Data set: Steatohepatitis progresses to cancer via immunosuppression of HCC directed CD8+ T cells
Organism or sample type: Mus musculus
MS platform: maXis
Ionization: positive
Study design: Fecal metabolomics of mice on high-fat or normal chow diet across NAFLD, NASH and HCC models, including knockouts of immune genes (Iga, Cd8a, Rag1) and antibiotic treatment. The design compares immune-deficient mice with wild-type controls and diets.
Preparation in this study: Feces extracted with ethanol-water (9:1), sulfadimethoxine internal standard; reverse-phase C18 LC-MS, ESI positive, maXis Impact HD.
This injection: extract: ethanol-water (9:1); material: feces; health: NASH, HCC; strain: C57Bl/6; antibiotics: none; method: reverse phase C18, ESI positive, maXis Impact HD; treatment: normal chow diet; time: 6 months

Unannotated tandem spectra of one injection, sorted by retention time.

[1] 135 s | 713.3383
> 167.0361 | 28
> 183.1508 | 25
> 197.1312 | 24
> 204.0857 | 48
> 211.1434 | 20
> 256.0882 | 27
> 271.0949 | 20
> 274.0936 | 100
> 292.0951 | 18
> 358.1911 | 25
> 495.1795 | 45
> 533.2534 | 20
> 628.3715 | 18
> 632.3183 | 26
> 656.3859 | 28
> 657.2317 | 19
> 711.1779 | 21
> 711.2687 | 19

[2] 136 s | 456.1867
> 86.0985 | 2
> 120.0789 | 1
> 121.0662 | 7
> 122.0725 | 2
> 132.0717 | 1
> 140.0714 | 2
> 158.0812 | 5
> 176.0890 | 1
> 200.0940 | 2
> 218.1017 | 9
> 276.1119 | 4
> 336.1316 | 14
> 338.1617 | 7
> 339.1513 | 2
> 450.2195 | 1
> 454.1528 | 1
> 454.1938 | 2
> 456.1865 | 100

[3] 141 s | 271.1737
> 107.0470 | 35
> 112.1125 | 13
> 129.1361 | 9
> 137.0610 | 17
> 150.0678 | 17
> 155.1210 | 12
> 165.0905 | 23
> 166.0933 | 5
> 189.1318 | 6
> 191.0698 | 100
> 202.1351 | 6
> 206.1205 | 6
> 212.1747 | 5
> 229.2030 | 9
> 230.2077 | 8
> 250.1740 | 7
> 266.0325 | 5
> 271.1697 | 7

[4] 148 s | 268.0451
> 124.0090 | 20
> 135.0275 | 24
> 138.0385 | 80
> 148.0419 | 52
> 161.0670 | 18
> 162.0938 | 24
> 177.0535 | 20
> 190.1232 | 32
> 191.0756 | 19
> 203.0424 | 20
> 218.0349 | 23
> 233.0680 | 26
> 234.0524 | 20
> 238.0710 | 19
> 246.0504 | 82
> 249.1514 | 29
> 254.1780 | 21
> 255.0553 | 100

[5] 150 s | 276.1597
> 120.0794 | 9
> 130.0479 | 7
> 131.1290 | 18
> 148.0377 | 10
> 157.0672 | 6
> 157.1077 | 9
> 166.0926 | 7
> 171.1223 | 7
> 202.1135 | 7
> 208.8124 | 10
> 231.0895 | 10
> 235.0768 | 13
> 244.1649 | 6
> 256.0991 | 7
> 257.0061 | 7
> 263.0780 | 10
> 265.0818 | 10
> 276.1587 | 100

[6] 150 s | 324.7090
> 86.0954 | 71
> 120.0824 | 42
> 130.0848 | 23
> 146.0655 | 30
> 162.1001 | 23
> 165.0746 | 22
> 185.0977 | 27
> 199.1835 | 100
> 203.0392 | 22
> 228.1859 | 38
> 230.0323 | 26
> 265.0867 | 22
> 266.0489 | 31
> 266.9640 | 22
> 281.0698 | 21
> 286.1708 | 21
> 302.0551 | 28
> 323.1473 | 21

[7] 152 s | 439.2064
> 86.0923 | 5
> 122.0553 | 3
> 136.0792 | 4
> 140.0718 | 4
> 158.0821 | 21
> 176.0955 | 8
> 201.1214 | 4
> 205.1353 | 4
> 206.1206 | 8
> 258.0938 | 4
> 276.1074 | 21
> 277.0814 | 4
> 277.1124 | 5
> 293.0712 | 5
> 321.1781 | 6
> 437.1897 | 3
> 437.2320 | 8
> 439.2068 | 100

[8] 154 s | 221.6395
> 107.0495 | 100
> 108.0512 | 13
> 206.1185 | 43

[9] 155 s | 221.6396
> 107.0492 | 100
> 108.0529 | 5
> 121.0642 | 6
> 149.0607 | 7
> 206.1173 | 53
> 207.1196 | 5

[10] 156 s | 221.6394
> 107.0490 | 100
> 121.0626 | 5
> 206.1186 | 61

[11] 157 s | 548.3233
> 84.0770 | 9
> 86.0957 | 21
> 199.1774 | 26
> 203.1032 | 7
> 227.1750 | 15
> 231.1014 | 14
> 244.1667 | 24
> 296.1628 | 7
> 302.1345 | 11
> 325.1939 | 14
> 328.2256 | 12
> 358.2096 | 7
> 435.2522 | 12
> 528.3008 | 7
> 534.2074 | 8
> 539.3177 | 15
> 539.8301 | 9
> 548.3268 | 100

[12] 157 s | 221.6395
> 107.0493 | 100
> 108.0514 | 12
> 122.0695 | 4
> 149.0626 | 4
> 201.0612 | 4
> 206.1172 | 51
> 207.1223 | 5

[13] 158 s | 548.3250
> 86.0967 | 31
> 183.1517 | 8
> 199.1790 | 28
> 211.1448 | 6
> 227.1761 | 31
> 228.1718 | 6
> 231.1015 | 17
> 244.1679 | 15
> 323.1100 | 11
> 325.1914 | 5
> 342.1890 | 7
> 396.2237 | 5
> 435.2411 | 16
> 435.7480 | 11
> 528.3072 | 6
> 539.3209 | 13
> 539.8273 | 10
> 548.3240 | 100

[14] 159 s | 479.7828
> 86.0941 | 55
> 120.0786 | 28
> 129.1014 | 27
> 157.0667 | 28
> 185.1662 | 60
> 213.1220 | 27
> 213.1593 | 38
> 228.1213 | 29
> 229.1214 | 27
> 248.1014 | 31
> 334.1585 | 29
> 405.2275 | 28
> 447.2581 | 26
> 453.8322 | 31
> 474.1776 | 26
> 477.1953 | 27
> 478.2181 | 46
> 479.7802 | 100

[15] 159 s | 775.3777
> 140.1172 | 9
> 147.1159 | 10
> 186.1243 | 32
> 214.1225 | 27
> 300.1672 | 9
> 318.1425 | 11
> 319.1953 | 8
> 327.2013 | 11
> 355.2847 | 8
> 412.1797 | 8
> 420.2106 | 13
> 450.1101 | 8
> 594.1852 | 11
> 608.1881 | 9
> 668.8234 | 12
> 695.7388 | 14
> 773.3012 | 8
> 775.3843 | 100

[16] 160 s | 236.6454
> 84.0793 | 11
> 88.0372 | 11
> 107.0514 | 98
> 108.0513 | 20
> 121.0637 | 14
> 133.0723 | 12
> 137.0596 | 100
> 147.0727 | 25
> 160.0505 | 12
> 197.0635 | 11
> 197.1202 | 16
> 205.1591 | 14
> 206.1218 | 27
> 215.0501 | 15
> 219.0976 | 11
> 226.1466 | 11
> 228.0321 | 14
> 235.0962 | 20

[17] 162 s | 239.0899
> 111.0775 | 6
> 117.0574 | 8
> 142.0220 | 8
> 145.0787 | 10
> 161.0926 | 9
> 176.0843 | 7
> 181.0400 | 8
> 190.0393 | 8
> 197.1307 | 8
> 207.1246 | 7
> 212.0426 | 8
> 216.0361 | 9
> 217.9733 | 6
> 220.1048 | 8
> 223.1206 | 9
> 226.0555 | 9
> 236.1220 | 6
> 239.0895 | 100

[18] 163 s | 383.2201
> 120.0809 | 17
> 129.0668 | 8
> 129.1052 | 11
> 141.0238 | 9
> 147.1121 | 17
> 178.0654 | 7
> 187.1239 | 9
> 188.0685 | 7
> 213.1252 | 8
> 306.6707 | 8
> 366.2043 | 11
> 375.2103 | 10
> 377.8951 | 7
> 381.0227 | 8
> 381.1519 | 8
> 381.1844 | 17
> 381.2515 | 10
> 383.2180 | 100

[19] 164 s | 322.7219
> 86.0970 | 51
> 129.1043 | 8
> 143.1191 | 100
> 144.1240 | 16
> 147.1147 | 24
> 157.0971 | 7
> 161.0874 | 9
> 171.1120 | 25
> 172.1171 | 20
> 187.1424 | 14
> 214.1103 | 8
> 221.1304 | 7
> 260.1923 | 16
> 265.1123 | 9
> 268.1011 | 8
> 321.1013 | 8
> 321.1625 | 16
> 322.7188 | 11

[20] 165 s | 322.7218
> 86.0956 | 40
> 114.0638 | 12
> 129.1045 | 11
> 130.0880 | 15
> 142.1237 | 12
> 143.1180 | 100
> 144.1200 | 17
> 145.1231 | 9
> 160.0432 | 13
> 161.0469 | 9
> 163.1091 | 10
> 171.1141 | 41
> 182.0754 | 12
> 187.1443 | 10
> 188.1461 | 9
> 197.1290 | 12
> 298.0648 | 9
> 315.1905 | 10

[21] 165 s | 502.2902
> 137.0598 | 26
> 150.0912 | 5
> 179.0713 | 11
> 235.1457 | 6
> 236.1290 | 48
> 237.1325 | 14
> 253.1520 | 6
> 261.1576 | 4
> 265.0860 | 8
> 306.2160 | 4
> 307.1989 | 13
> 323.0886 | 4
> 324.2323 | 21
> 350.1338 | 6
> 402.0906 | 4
> 500.2210 | 6
> 500.3040 | 5
> 502.2921 | 100

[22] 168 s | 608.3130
> 107.0889 | 13
> 173.0590 | 14
> 181.0500 | 17
> 183.1512 | 13
> 193.0864 | 13
> 211.1299 | 13
> 229.0985 | 15
> 244.1667 | 25
> 249.1249 | 15
> 294.1500 | 17
> 349.6815 | 17
> 387.1623 | 28
> 406.2346 | 26
> 481.1764 | 14
> 507.2448 | 13
> 530.0856 | 13
> 599.3043 | 18
> 608.3149 | 100

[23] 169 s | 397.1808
> 114.0436 | 5
> 145.0640 | 10
> 150.0600 | 7
> 150.0932 | 7
> 176.1079 | 6
> 185.1286 | 7
> 192.1361 | 11
> 202.0677 | 6
> 216.1396 | 12
> 225.1124 | 7
> 232.0338 | 9
> 234.1499 | 100
> 235.1506 | 7
> 263.1447 | 5
> 265.1104 | 6
> 326.1357 | 5
> 395.2108 | 8
> 395.2448 | 6

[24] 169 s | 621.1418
> 135.0451 | 10
> 151.0417 | 12
> 181.0481 | 22
> 249.0739 | 17
> 264.0417 | 11
> 307.0691 | 12
> 360.2618 | 12
> 423.0915 | 12
> 441.0981 | 35
> 443.7048 | 12
> 457.7450 | 11
> 499.1264 | 11
> 562.1918 | 11
> 617.8086 | 17
> 618.2186 | 11
> 618.2731 | 15
> 618.3242 | 12
> 621.1404 | 100

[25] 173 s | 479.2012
> 86.0979 | 13
> 95.0496 | 15
> 144.0800 | 33
> 169.1339 | 8
> 181.0802 | 9
> 243.1380 | 10
> 258.1443 | 9
> 286.1793 | 8
> 318.1154 | 8
> 329.2560 | 8
> 336.1312 | 59
> 337.1363 | 13
> 338.0359 | 11
> 373.1159 | 8
> 462.2147 | 11
> 477.2184 | 8
> 477.2583 | 10
> 479.2050 | 100

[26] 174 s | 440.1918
> 105.0700 | 6
> 114.0575 | 5
> 144.0825 | 4
> 147.0432 | 8
> 158.0823 | 16
> 160.0452 | 7
> 161.0922 | 6
> 275.1843 | 4
> 276.1048 | 5
> 292.1969 | 9
> 322.1646 | 5
> 336.6576 | 5
> 403.1437 | 5
> 431.1452 | 4
> 437.2295 | 5
> 438.1662 | 8
> 438.2287 | 18
> 440.1907 | 100

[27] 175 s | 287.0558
> 109.0715 | 13
> 133.0491 | 12
> 151.1164 | 14
> 160.0485 | 11
> 160.9915 | 9
> 163.1287 | 15
> 168.0395 | 10
> 169.0941 | 18
> 170.0603 | 13
> 193.0931 | 10
> 197.1059 | 33
> 228.1232 | 11
> 231.0541 | 11
> 251.1584 | 10
> 262.7130 | 13
> 269.1756 | 11
> 285.1740 | 16
> 287.0574 | 100

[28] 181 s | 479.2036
> 116.0709 | 11
> 120.0801 | 13
> 136.0779 | 12
> 144.0807 | 50
> 218.1019 | 16
> 236.1102 | 10
> 263.1382 | 16
> 327.0862 | 17
> 336.1288 | 62
> 337.1349 | 11
> 357.0983 | 35
> 381.0969 | 10
> 382.1057 | 12
> 411.1060 | 11
> 430.1559 | 9
> 441.1274 | 9
> 459.1291 | 19
> 479.2044 | 100

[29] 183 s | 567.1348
> 109.0600 | 11
> 151.0395 | 12
> 177.0541 | 68
> 181.0504 | 100
> 209.0846 | 11
> 227.0756 | 10
> 260.0650 | 10
> 416.2278 | 10
> 417.0601 | 10
> 466.3272 | 10
> 499.2350 | 11
> 512.0227 | 10
> 523.1868 | 16
> 547.2552 | 12
> 564.0087 | 27
> 564.2922 | 14
> 565.0166 | 12
> 565.1946 | 15

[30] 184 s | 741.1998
> 116.0742 | 11
> 143.0856 | 10
> 145.0308 | 12
> 177.0554 | 100
> 243.0684 | 10
> 313.0754 | 15
> 391.0982 | 16
> 409.1014 | 13
> 505.7059 | 12
> 529.2093 | 11
> 634.2955 | 10
> 651.1755 | 22
> 657.1816 | 11
> 723.1849 | 31
> 724.2001 | 31
> 738.3504 | 11
> 738.6967 | 12
> 741.2040 | 93

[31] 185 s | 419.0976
> 108.0909 | 17
> 112.0774 | 16
> 133.0613 | 23
> 147.1081 | 14
> 151.1132 | 14
> 158.0758 | 20
> 168.0721 | 19
> 222.1018 | 17
> 229.0458 | 21
> 260.1802 | 15
> 299.0518 | 28
> 329.0618 | 33
> 330.0735 | 18
> 355.0828 | 31
> 359.0743 | 15
> 366.2275 | 15
> 416.7213 | 15
> 419.0974 | 100

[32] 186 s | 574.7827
> 118.0849 | 46
> 120.0804 | 100
> 129.0673 | 21
> 177.0531 | 17
> 185.1655 | 15
> 186.1239 | 80
> 214.1197 | 91
> 238.0818 | 29
> 265.1539 | 72
> 271.1011 | 16
> 442.7088 | 17
> 456.2460 | 22
> 502.7572 | 15
> 516.2439 | 59
> 516.7424 | 19
> 566.2773 | 25
> 572.2502 | 22
> 574.7806 | 33

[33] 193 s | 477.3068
> 86.0946 | 59
> 130.0873 | 13
> 135.0710 | 10
> 147.0825 | 9
> 152.1070 | 10
> 155.0859 | 17
> 177.0908 | 11
> 199.1829 | 41
> 227.1756 | 100
> 228.1791 | 28
> 230.1683 | 12
> 284.1241 | 22
> 340.2601 | 17
> 364.2199 | 26
> 397.2078 | 11
> 441.2939 | 10
> 474.2804 | 10
> 477.3077 | 57

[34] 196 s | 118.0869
> 117.1059 | 11
> 118.0848 | 100

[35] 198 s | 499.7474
> 86.0955 | 7
> 98.0232 | 6
> 136.0760 | 22
> 137.0787 | 6
> 147.1160 | 9
> 183.1161 | 9
> 189.0744 | 6
> 201.1246 | 100
> 229.1209 | 16
> 230.1316 | 6
> 251.1051 | 7
> 278.1544 | 11
> 380.1443 | 19
> 454.2304 | 10
> 482.7256 | 6
> 490.7470 | 17
> 497.2966 | 7
> 499.7438 | 8

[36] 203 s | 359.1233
> 87.0280 | 11
> 106.0653 | 23
> 115.0185 | 8
> 118.0659 | 10
> 128.0567 | 10
> 137.0618 | 11
> 160.0430 | 100
> 212.0811 | 10
> 254.0896 | 12
> 259.0710 | 9
> 265.2523 | 13
> 303.1927 | 12
> 307.1155 | 10
> 324.1370 | 26
> 333.0970 | 12
> 337.1346 | 18
> 350.1239 | 10
> 357.0973 | 22

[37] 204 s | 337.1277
> 106.0675 | 35
> 113.1054 | 8
> 160.0424 | 100
> 161.0431 | 14
> 166.0886 | 8
> 174.0587 | 12
> 186.9905 | 8
> 187.0495 | 10
> 194.0973 | 9
> 255.1556 | 8
> 259.0629 | 8
> 307.1114 | 11
> 317.0785 | 8
> 324.1414 | 50
> 326.1392 | 8
> 329.1169 | 20
> 333.0938 | 25
> 337.1238 | 18

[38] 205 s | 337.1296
> 106.0654 | 17
> 114.0382 | 15
> 128.0527 | 7
> 140.0858 | 8
> 142.0820 | 6
> 146.0612 | 10
> 150.0623 | 9
> 160.0433 | 100
> 160.0778 | 6
> 173.1322 | 6
> 174.0578 | 7
> 189.0743 | 9
> 235.1007 | 6
> 247.1063 | 10
> 315.1152 | 6
> 324.1402 | 28
> 325.1283 | 7
> 333.0936 | 27

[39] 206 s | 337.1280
> 106.0658 | 14
> 130.0678 | 12
> 133.0343 | 8
> 134.0606 | 11
> 160.0424 | 100
> 189.0752 | 9
> 210.1481 | 9
> 241.1681 | 9
> 249.1542 | 8
> 271.1233 | 8
> 279.1105 | 15
> 301.1057 | 9
> 306.7869 | 10
> 315.1192 | 11
> 324.1339 | 34
> 333.0989 | 10
> 335.1664 | 10
> 337.1279 | 17

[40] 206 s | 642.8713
> 120.0856 | 12
> 136.0775 | 21
> 163.0183 | 10
> 167.0649 | 17
> 181.0499 | 100
> 182.0529 | 10
> 187.1104 | 9
> 207.1180 | 9
> 208.0732 | 12
> 209.0879 | 24
> 212.1067 | 20
> 299.1207 | 11
> 461.1759 | 9
> 477.2421 | 9
> 490.1465 | 9
> 617.3036 | 9
> 634.8339 | 14
> 642.8682 | 83

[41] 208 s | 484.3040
> 120.0839 | 6
> 136.0815 | 7
> 159.0904 | 8
> 160.0435 | 7
> 177.0542 | 6
> 263.0786 | 8
> 280.1645 | 8
> 286.1987 | 7
> 350.1618 | 7
> 376.1775 | 6
> 392.2003 | 6
> 401.1853 | 7
> 438.2961 | 15
> 439.2864 | 7
> 476.7493 | 6
> 482.1927 | 8
> 482.2901 | 10
> 484.3033 | 100

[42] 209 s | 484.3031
> 120.0811 | 14
> 158.0961 | 10
> 174.0689 | 8
> 201.0499 | 8
> 355.1145 | 8
> 412.1548 | 9
> 428.0762 | 9
> 432.1978 | 9
> 438.2953 | 9
> 439.3060 | 11
> 459.0769 | 8
> 463.6932 | 8
> 466.2985 | 13
> 481.5764 | 12
> 482.1557 | 8
> 482.2235 | 8
> 482.2699 | 8
> 484.3048 | 100

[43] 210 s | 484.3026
> 84.0850 | 6
> 110.0713 | 7
> 140.0692 | 9
> 156.0789 | 7
> 260.1775 | 6
> 269.1536 | 6
> 279.1028 | 6
> 348.0840 | 5
> 357.1242 | 5
> 438.3009 | 17
> 442.7559 | 5
> 464.3121 | 6
> 470.7643 | 5
> 482.2383 | 8
> 482.2641 | 9
> 482.2903 | 8
> 482.3229 | 7
> 484.3014 | 100

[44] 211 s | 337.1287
> 106.0652 | 12
> 115.0223 | 9
> 128.0539 | 9
> 157.0774 | 5
> 160.0429 | 100
> 161.0466 | 8
> 162.0439 | 8
> 174.0600 | 8
> 175.0860 | 8
> 191.0838 | 8
> 261.1048 | 5
> 279.1129 | 8
> 307.1110 | 6
> 324.1369 | 30
> 329.1158 | 14
> 333.0887 | 25
> 334.0938 | 6
> 337.1295 | 40

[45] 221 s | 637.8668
> 86.0963 | 33
> 159.0947 | 22
> 171.1417 | 15
> 199.1817 | 47
> 213.1232 | 19
> 227.1752 | 100
> 245.1308 | 26
> 247.9841 | 16
> 256.1418 | 15
> 326.2408 | 32
> 396.1959 | 15
> 415.1937 | 18
> 425.3113 | 35
> 426.3067 | 17
> 589.3867 | 18
> 635.3691 | 17
> 636.2241 | 16
> 637.8647 | 88

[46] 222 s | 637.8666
> 136.0762 | 13
> 175.1236 | 8
> 180.0853 | 8
> 199.0592 | 7
> 199.1847 | 17
> 227.1765 | 34
> 228.1687 | 9
> 326.2416 | 23
> 425.3105 | 12
> 426.3204 | 10
> 439.2050 | 8
> 524.7841 | 9
> 571.3926 | 8
> 576.2770 | 10
> 588.3840 | 10
> 589.3997 | 8
> 610.2914 | 8
> 637.8633 | 100

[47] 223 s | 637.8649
> 86.0948 | 19
> 161.0956 | 12
> 199.1784 | 28
> 215.1326 | 12
> 227.1755 | 44
> 284.1511 | 15
> 326.2414 | 20
> 397.1356 | 16
> 398.3046 | 16
> 425.3105 | 13
> 525.2982 | 12
> 529.2599 | 14
> 564.7601 | 14
> 588.3776 | 18
> 603.5868 | 12
> 635.0594 | 12
> 635.9673 | 19
> 637.8737 | 100

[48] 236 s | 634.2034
> 159.0799 | 10
> 205.0189 | 10
> 226.0252 | 19
> 227.8505 | 10
> 257.2020 | 14
> 317.2157 | 9
> 349.0623 | 9
> 379.0779 | 15
> 396.2603 | 12
> 468.1976 | 10
> 479.8491 | 10
> 495.8382 | 10
> 500.2053 | 9
> 518.2261 | 22
> 536.2352 | 100
> 538.2203 | 24
> 554.2430 | 13
> 618.9806 | 10

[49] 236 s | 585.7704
> 85.0274 | 11
> 86.0989 | 13
> 133.1040 | 14
> 141.0231 | 10
> 279.0364 | 17
> 305.0505 | 10
> 314.2313 | 10
> 389.2655 | 11
> 425.0968 | 10
> 477.2632 | 11
> 481.0819 | 12
> 482.0920 | 15
> 565.2532 | 15
> 566.5449 | 10
> 574.2664 | 100
> 574.7685 | 38
> 575.2727 | 17
> 575.7667 | 13

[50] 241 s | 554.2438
> 117.0456 | 11
> 121.0281 | 14
> 136.0823 | 10
> 152.9853 | 10
> 237.0808 | 10
> 269.1585 | 11
> 331.0743 | 13
> 406.1383 | 13
> 420.1483 | 10
> 532.9667 | 12
> 534.2960 | 19
> 536.2346 | 34
> 537.3126 | 10
> 538.2552 | 12
> 551.3582 | 12
> 552.2324 | 18
> 552.3691 | 12
> 554.2457 | 100

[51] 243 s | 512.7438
> 126.0203 | 7
> 208.0668 | 4
> 261.0252 | 5
> 279.0396 | 8
> 335.0297 | 17
> 355.2699 | 6
> 478.2649 | 6
> 480.2795 | 24
> 492.2330 | 11
> 496.2664 | 6
> 497.2699 | 6
> 498.2928 | 5
> 501.2346 | 100
> 501.7399 | 37
> 502.2416 | 12
> 502.7451 | 4

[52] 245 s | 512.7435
> 91.0372 | 10
> 97.0289 | 5
> 123.1190 | 5
> 126.0211 | 11
> 143.0021 | 5
> 175.1469 | 5
> 279.0389 | 26
> 335.0289 | 20
> 478.2643 | 6
> 480.2822 | 15
> 492.2302 | 5
> 492.4907 | 10
> 496.2796 | 10
> 501.1801 | 5
> 501.2350 | 100
> 501.7345 | 42
> 502.2388 | 7
> 503.2411 | 9

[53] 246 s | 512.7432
> 170.9966 | 7
> 279.0408 | 5
> 335.0254 | 10
> 337.2523 | 8
> 462.2231 | 5
> 462.2649 | 6
> 478.2638 | 5
> 480.2719 | 11
> 492.2342 | 10
> 492.7402 | 7
> 496.2679 | 5
> 501.2364 | 100
> 501.7385 | 32
> 502.2377 | 21
> 502.7431 | 6
> 503.2357 | 5
> 510.2758 | 8
> 512.7440 | 6

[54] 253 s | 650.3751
> 158.0844 | 9
> 218.1091 | 4
> 258.0958 | 7
> 276.1056 | 8
> 289.1667 | 4
> 303.1365 | 4
> 336.1175 | 6
> 462.1908 | 5
> 491.8733 | 5
> 512.7214 | 6
> 532.3468 | 8
> 550.3671 | 4
> 614.3477 | 8
> 631.2773 | 11
> 632.3667 | 6
> 647.8688 | 4
> 648.3441 | 6
> 650.3724 | 100

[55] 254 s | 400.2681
> 75.0284 | 6
> 85.0645 | 7
> 105.0630 | 9
> 147.1219 | 10
> 148.1241 | 6
> 155.0756 | 6
> 179.1393 | 7
> 197.1535 | 8
> 203.1496 | 8
> 221.1535 | 6
> 239.1673 | 7
> 269.2319 | 7
> 323.1951 | 6
> 338.1653 | 6
> 362.2930 | 6
> 385.2429 | 7
> 398.2336 | 16
> 400.2707 | 100

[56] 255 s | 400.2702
> 85.0261 | 10
> 105.0928 | 4
> 111.1168 | 4
> 114.0685 | 4
> 119.0857 | 5
> 137.0218 | 4
> 145.0524 | 5
> 153.1168 | 4
> 160.1184 | 4
> 225.1583 | 5
> 239.1649 | 5
> 323.7134 | 4
> 327.0262 | 7
> 342.9883 | 4
> 365.1991 | 4
> 386.1655 | 4
> 398.2625 | 8
> 400.2686 | 100

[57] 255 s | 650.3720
> 83.0530 | 5
> 158.0806 | 6
> 182.0905 | 6
> 271.0650 | 10
> 276.1110 | 10
> 304.1305 | 8
> 341.1533 | 7
> 394.1893 | 7
> 445.2020 | 7
> 532.3537 | 11
> 533.3531 | 5
> 581.2468 | 6
> 599.2606 | 5
> 615.1949 | 5
> 637.1503 | 6
> 647.4211 | 6
> 648.3839 | 6
> 650.3721 | 100

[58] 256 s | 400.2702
> 109.1000 | 14
> 161.1298 | 9
> 176.0165 | 8
> 187.9324 | 9
> 206.1566 | 8
> 239.0838 | 9
> 251.1830 | 8
> 271.0562 | 11
> 282.1328 | 8
> 334.7103 | 10
> 342.1432 | 8
> 345.0268 | 11
> 348.1220 | 10
> 350.0808 | 9
> 363.1161 | 10
> 398.1370 | 13
> 398.2564 | 14
> 400.2672 | 100

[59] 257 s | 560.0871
> 271.0623 | 100
> 272.0663 | 18
> 293.0406 | 82
> 294.0380 | 7
> 309.0039 | 5
> 311.0493 | 5
> 327.0190 | 4
> 345.0264 | 9
> 363.0416 | 32
> 364.0317 | 6

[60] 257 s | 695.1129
> 271.0606 | 100
> 272.0637 | 13
> 327.0185 | 5
> 345.0244 | 7
> 363.0383 | 9
> 579.0571 | 13
> 597.0573 | 7
> 598.0763 | 8

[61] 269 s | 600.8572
> 86.0944 | 15
> 159.0774 | 11
> 163.1125 | 13
> 186.1317 | 11
> 187.0786 | 16
> 240.1361 | 12
> 244.0983 | 28
> 270.1823 | 16
> 278.1563 | 11
> 329.1815 | 13
> 357.1778 | 19
> 391.2419 | 22
> 428.2213 | 13
> 490.3098 | 11
> 498.2924 | 13
> 547.3246 | 19
> 548.3299 | 16
> 600.8535 | 100

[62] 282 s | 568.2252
> 373.2767 | 7
> 393.2107 | 19
> 394.2140 | 8
> 411.2226 | 42
> 412.2257 | 11
> 429.2296 | 38
> 430.2344 | 8
> 447.2425 | 32
> 448.2470 | 14
> 465.2537 | 19
> 466.2647 | 6
> 509.1916 | 13
> 527.1995 | 57
> 528.2029 | 22
> 529.2026 | 6
> 545.2089 | 100
> 546.2105 | 21
> 547.2204 | 8

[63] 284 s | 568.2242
> 393.2093 | 26
> 411.2191 | 37
> 412.2295 | 7
> 429.2318 | 23
> 430.2337 | 7
> 447.2434 | 16
> 465.2497 | 11
> 491.1789 | 4
> 509.1869 | 9
> 527.1976 | 39
> 528.2040 | 12
> 529.2045 | 6
> 545.2067 | 100
> 546.2117 | 20
> 547.2173 | 11

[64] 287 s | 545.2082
> 146.1050 | 16
> 355.2632 | 25
> 356.2644 | 23
> 373.2717 | 23
> 374.2782 | 39
> 392.2886 | 38
> 409.2006 | 16
> 411.2210 | 23
> 429.2966 | 19
> 447.2363 | 17
> 507.4998 | 15
> 508.4779 | 11
> 522.2489 | 19
> 525.1608 | 26
> 527.1892 | 19
> 543.1724 | 18
> 543.3333 | 12
> 545.2094 | 100

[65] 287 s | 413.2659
> 87.1011 | 10
> 109.1033 | 8
> 118.0889 | 7
> 147.0474 | 10
> 173.1342 | 8
> 175.1481 | 9
> 184.1306 | 10
> 220.1076 | 8
> 235.1397 | 9
> 247.0901 | 8
> 313.1407 | 9
> 342.1695 | 10
> 373.2814 | 8
> 383.2410 | 8
> 404.2032 | 9
> 410.2162 | 8
> 411.2109 | 11
> 413.2648 | 100

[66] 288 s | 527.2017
> 110.0559 | 20
> 126.0593 | 15
> 213.1641 | 15
> 355.2642 | 36
> 373.2909 | 22
> 393.2029 | 20
> 411.1276 | 18
> 411.2216 | 84
> 412.2196 | 20
> 414.3135 | 16
> 429.2326 | 51
> 430.2380 | 20
> 447.2467 | 43
> 448.2482 | 21
> 483.2621 | 17
> 524.3259 | 18
> 525.2922 | 19
> 527.2009 | 100

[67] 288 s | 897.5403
> 355.2636 | 53
> 356.2646 | 17
> 373.2746 | 100
> 374.2798 | 23
> 375.2821 | 4
> 391.2892 | 4
> 799.5791 | 23
> 800.5730 | 11
> 897.5324 | 5

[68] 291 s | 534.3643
> 103.0361 | 8
> 142.9379 | 33
> 145.0688 | 7
> 176.0930 | 23
> 201.1244 | 12
> 357.2816 | 7
> 408.1312 | 8
> 415.3141 | 8
> 417.2255 | 7
> 450.3358 | 10
> 493.2519 | 7
> 497.2385 | 8
> 514.2345 | 8
> 515.2081 | 13
> 516.3474 | 17
> 531.2262 | 8
> 532.2847 | 14
> 534.3655 | 100

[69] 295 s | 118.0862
> 104.0174 | 11
> 118.0853 | 100

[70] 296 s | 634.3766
> 158.0814 | 5
> 251.1599 | 4
> 265.1389 | 3
> 276.1029 | 4
> 277.2130 | 3
> 287.2050 | 3
> 295.0442 | 4
> 448.1955 | 3
> 494.2326 | 4
> 536.2463 | 4
> 572.2533 | 3
> 613.3521 | 4
> 615.2442 | 3
> 616.3673 | 13
> 631.2733 | 5
> 631.3232 | 4
> 632.3444 | 6
> 634.3820 | 100

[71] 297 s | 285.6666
> 105.0770 | 14
> 164.0806 | 21
> 171.0841 | 21
> 191.1047 | 36
> 196.0947 | 35
> 199.0629 | 17
> 205.0823 | 19
> 215.1164 | 37
> 217.1952 | 14
> 224.1266 | 72
> 233.0818 | 15
> 233.1309 | 64
> 242.1343 | 46
> 251.1415 | 72
> 260.1439 | 100
> 263.1508 | 53
> 272.1541 | 71
> 275.1413 | 16

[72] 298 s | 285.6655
> 146.0664 | 7
> 197.1090 | 7
> 203.1004 | 11
> 206.1140 | 23
> 215.1199 | 33
> 217.1142 | 8
> 224.1263 | 100
> 233.1298 | 53
> 236.1403 | 9
> 242.1368 | 36
> 251.1427 | 49
> 253.1122 | 7
> 254.1423 | 12
> 260.1469 | 100
> 261.1498 | 10
> 263.1539 | 11
> 271.1243 | 13
> 272.1566 | 67

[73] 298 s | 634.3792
> 140.0699 | 3
> 158.0827 | 13
> 176.0917 | 3
> 200.0885 | 3
> 218.1043 | 3
> 276.1116 | 5
> 277.1081 | 3
> 370.2955 | 3
> 373.2762 | 9
> 411.2171 | 3
> 447.2481 | 8
> 448.2344 | 3
> 499.3398 | 3
> 516.3535 | 6
> 616.3681 | 13
> 632.4121 | 8
> 632.4552 | 3
> 634.3795 | 100

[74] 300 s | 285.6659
> 81.0659 | 8
> 135.1222 | 6
> 162.0531 | 6
> 195.0699 | 9
> 215.1212 | 26
> 224.1254 | 62
> 233.1309 | 45
> 242.1351 | 44
> 251.1393 | 77
> 254.1470 | 12
> 260.1474 | 100
> 261.1479 | 14
> 262.8471 | 11
> 263.1489 | 28
> 269.1445 | 6
> 272.1548 | 51
> 273.0943 | 6
> 274.1568 | 29
